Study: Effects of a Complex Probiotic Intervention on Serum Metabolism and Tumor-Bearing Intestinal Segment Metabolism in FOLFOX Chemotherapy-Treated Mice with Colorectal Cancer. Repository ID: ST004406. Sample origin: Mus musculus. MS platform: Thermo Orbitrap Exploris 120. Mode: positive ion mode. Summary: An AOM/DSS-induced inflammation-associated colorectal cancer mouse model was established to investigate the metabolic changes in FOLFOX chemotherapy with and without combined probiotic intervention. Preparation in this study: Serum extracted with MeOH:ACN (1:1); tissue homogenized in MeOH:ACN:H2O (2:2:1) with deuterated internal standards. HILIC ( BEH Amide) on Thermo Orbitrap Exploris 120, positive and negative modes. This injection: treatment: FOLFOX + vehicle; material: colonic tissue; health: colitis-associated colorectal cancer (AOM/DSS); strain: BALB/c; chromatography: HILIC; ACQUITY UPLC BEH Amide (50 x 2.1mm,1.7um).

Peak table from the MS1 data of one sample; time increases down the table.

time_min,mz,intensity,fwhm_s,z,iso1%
2.77,199.001,1.0e6,9,-,-
2.77,200.023,1.0e6,7,-,-
2.77,89.107,8.4e5,14,-,-
2.77,189.123,8.0e5,5,-,-
2.77,98.975,6.2e5,9,-,-
2.77,111.055,5.2e5,10,-,-
2.77,122.081,5.0e5,13,-,-
2.77,89.071,4.5e5,7,-,-
2.77,128.082,3.6e5,10,-,-
2.77,88.087,3.6e5,13,-,-
2.77,116.081,3.1e5,15,-,-
2.77,138.041,3.0e5,7,-,-
2.77,117.102,2.6e5,13,-,-
2.77,112.062,2.2e5,9,-,-
2.78,202.118,2.4e6,8,1,8
2.78,544.305,1.6e6,3,-,-
2.78,189.018,1.3e6,10,-,-
2.78,503.242,1.1e6,3,-,-
2.78,142.134,9.3e5,15,-,-
2.78,345.177,5.0e5,3,-,-
2.78,125.107,3.6e5,15,-,-
2.78,228.098,3.0e5,7,-,-
2.78,359.240,2.8e5,5,-,-
2.78,121.040,2.5e5,3,-,-
2.78,147.168,2.2e5,13,-,-
2.79,171.076,2.3e6,4,1,7
2.79,168.090,2.1e6,4,-,-
2.79,246.022,1.3e6,11,-,-
2.79,230.044,1.1e6,10,-,-
2.79,314.032,9.3e5,9,-,-
2.79,270.010,9.2e5,6,-,-
2.79,426.285,6.2e5,5,-,-
2.79,303.145,5.3e5,8,-,-
2.79,130.050,3.6e5,4,-,-
2.79,330.202,3.6e5,11,-,-
2.79,207.028,3.1e5,9,-,-
2.79,163.050,2.9e5,11,-,-
2.79,203.150,2.8e5,15,-,-
2.79,415.992,2.5e5,8,-,-
2.80,246.133,2.2e6,3,-,-
2.80,395.025,2.0e6,6,-,-
2.80,350.218,1.5e6,3,1,16
2.80,205.118,8.8e5,5,-,-
2.80,823.114,8.6e5,3,1,30
2.80,237.098,8.0e5,4,-,-
2.80,574.558,7.2e5,5,1,59
2.80,396.023,6.6e5,6,-,-
2.80,582.546,6.3e5,5,-,-
2.80,520.039,6.1e5,5,1,45
2.80,457.532,5.1e5,5,-,-
2.80,645.054,4.9e5,5,1,60
2.80,156.077,4.6e5,7,-,-
2.80,286.176,4.5e5,8,-,-
2.80,637.066,4.4e5,5,2,45
2.80,688.588,4.3e5,3,-,-
2.80,332.517,4.3e5,5,-,-
2.80,183.076,4.2e5,6,-,-
2.80,387.223,3.9e5,3,-,-
2.80,151.625,2.7e5,9,-,-
2.80,296.135,2.4e5,3,-,-
2.81,1018.151,2.4e6,3,1,43
2.81,893.136,1.9e6,3,1,52
2.81,768.122,1.8e6,3,1,48
2.81,697.101,1.6e6,3,1,60
2.81,228.109,1.4e6,4,-,-
2.81,830.629,1.3e6,3,2,54
2.81,127.021,1.3e6,4,-,-
2.81,148.004,1.2e6,9,-,-
2.81,108.011,1.2e6,4,-,-
2.81,1143.166,1.2e6,3,1,61
2.81,822.116,9.6e5,3,-,-
2.81,884.623,9.1e5,3,2,59
2.81,246.145,9.0e5,3,-,-
2.81,955.644,7.5e5,3,2,66
2.81,699.575,6.8e5,5,-,-
2.81,163.978,6.6e5,9,-,-
2.81,127.019,6.6e5,3,-,-
2.81,697.602,6.2e5,3,1,58
2.81,947.130,6.2e5,3,1,78
2.81,643.107,6.0e5,3,-,-
2.81,1080.658,6.0e5,3,1,100
2.81,1009.637,5.9e5,3,-,-
2.81,393.078,5.0e5,3,-,-
2.81,630.074,4.9e5,3,-,-
2.81,768.623,4.9e5,3,-,-
2.81,893.637,4.7e5,3,-,-
2.81,822.616,4.5e5,3,1,69
2.81,894.635,4.4e5,3,2,145
2.81,493.258,4.2e5,3,-,-
2.81,705.615,4.1e5,3,-,-
2.81,505.057,3.7e5,3,-,-
2.81,1081.159,3.5e5,3,2,169
2.81,187.037,3.2e5,3,-,-
2.81,813.602,3.1e5,3,-,-
2.81,814.601,2.8e5,3,-,-
2.81,1019.651,2.7e5,3,-,-
2.81,83.455,2.6e5,3,-,-
2.81,1018.651,2.3e5,3,-,-
2.82,260.160,1.2e6,5,1,15
2.82,130.101,5.8e5,6,-,-
2.82,190.082,4.3e5,5,-,-
2.82,300.192,3.7e5,5,-,-
2.82,384.199,3.1e5,3,-,-
2.82,207.080,2.9e5,3,-,-
2.82,148.060,2.7e5,9,-,-
2.82,700.075,2.6e5,4,-,-
2.82,895.082,2.5e5,3,-,-
2.82,302.171,2.3e5,3,-,-
2.83,274.165,1.5e6,3,-,-
2.83,168.044,1.1e6,3,-,-
2.83,84.081,8.9e5,14,-,-
2.83,575.058,3.3e5,5,1,59
2.83,898.085,3.3e5,4,-,-
2.83,160.097,2.9e5,11,-,-
2.83,583.545,2.8e5,5,-,-
2.83,512.051,2.5e5,5,-,-
2.85,146.165,3.0e6,14,-,-
2.85,387.036,2.8e6,6,2,34
2.85,188.176,2.2e6,18,1,10
2.85,413.997,1.9e6,8,1,10
2.85,773.077,1.8e6,7,1,20
2.85,127.123,1.6e6,11,-,-
2.85,388.034,1.4e6,6,2,25
2.85,398.020,1.3e6,8,-,-
2.85,648.058,1.1e6,7,1,38
2.85,331.234,6.8e5,7,-,-
2.85,540.274,6.8e5,3,-,-
2.85,273.006,4.8e5,6,-,-
2.85,789.048,4.6e5,6,-,-
2.85,395.525,3.9e5,6,-,-
2.85,718.552,3.6e5,6,-,-
2.85,361.244,3.2e5,5,-,-
2.85,424.269,3.2e5,3,-,-
2.85,153.088,3.0e5,9,-,-
2.85,914.061,2.8e5,6,-,-
2.85,1023.100,2.8e5,5,-,-
2.85,389.033,2.7e5,5,-,-
2.85,656.043,2.6e5,3,-,-
2.85,541.018,2.2e5,7,-,-
2.86,513.299,2.8e6,3,1,31
2.86,398.203,1.4e6,3,-,-
2.86,618.145,1.4e6,3,-,-
2.86,743.160,8.8e5,3,-,-
2.86,276.101,6.3e5,3,-,-
2.86,593.536,3.0e5,3,-,-
2.86,130.093,2.8e5,10,-,-
2.86,585.551,2.6e5,3,-,-
2.87,516.274,2.1e6,3,-,-
2.87,523.048,1.7e6,8,1,11
2.87,398.033,1.6e6,9,1,6
2.87,330.010,1.2e6,9,-,-
2.87,325.162,1.1e6,4,1,14
2.87,549.284,7.1e5,3,-,-
2.87,200.077,6.4e5,3,-,-
2.87,375.187,4.4e5,2,-,-
2.87,331.197,3.9e5,3,-,-
2.87,474.252,3.0e5,7,-,-
2.87,234.027,2.9e5,3,-,-
2.87,314.138,2.7e5,3,-,-
2.88,204.995,1.8e6,11,-,-
2.88,265.070,1.2e6,4,1,14
2.88,472.327,1.2e6,3,-,-
2.88,219.097,7.7e5,3,-,-
2.88,288.983,7.6e5,9,-,-
2.88,147.113,6.2e5,9,-,-
2.88,241.103,4.6e5,3,-,-
2.88,390.085,4.4e5,3,-,-
2.88,148.097,4.0e5,5,-,-
2.88,326.207,3.7e5,7,-,-
2.88,377.181,3.3e5,3,-,-
2.88,281.048,2.4e5,3,-,-
2.89,269.161,2.9e6,5,1,12
2.89,511.284,1.2e6,3,1,28
2.89,241.079,5.2e5,3,-,-
2.89,371.229,4.7e5,3,-,-
2.89,427.255,4.1e5,5,-,-
2.89,310.965,3.8e5,5,-,-
2.89,222.059,3.4e5,4,-,-
2.89,313.162,3.4e5,3,-,-
2.89,420.018,3.3e5,5,-,-
2.89,420.000,2.5e5,5,-,-
2.89,294.988,2.4e5,5,-,-
2.89,435.976,2.2e5,4,-,-
2.90,569.289,1.7e6,3,-,-
2.90,124.024,1.6e6,8,-,-
2.90,242.150,8.6e5,3,-,-
2.90,200.023,7.5e5,9,-,-
2.90,97.076,5.0e5,16,-,-
2.90,371.265,4.5e5,7,-,-
2.90,557.125,4.3e5,3,-,-
2.90,274.274,4.1e5,17,-,-
2.90,278.117,3.5e5,7,-,-
2.90,101.071,2.9e5,11,-,-
2.90,245.972,2.2e5,5,-,-
2.91,165.054,2.9e6,3,-,-
2.91,106.086,2.3e6,3,-,-
2.91,119.118,1.7e6,4,-,-
2.91,136.076,1.4e6,3,-,-
2.91,114.066,1.4e6,18,-,-
2.91,169.986,9.7e5,5,-,-
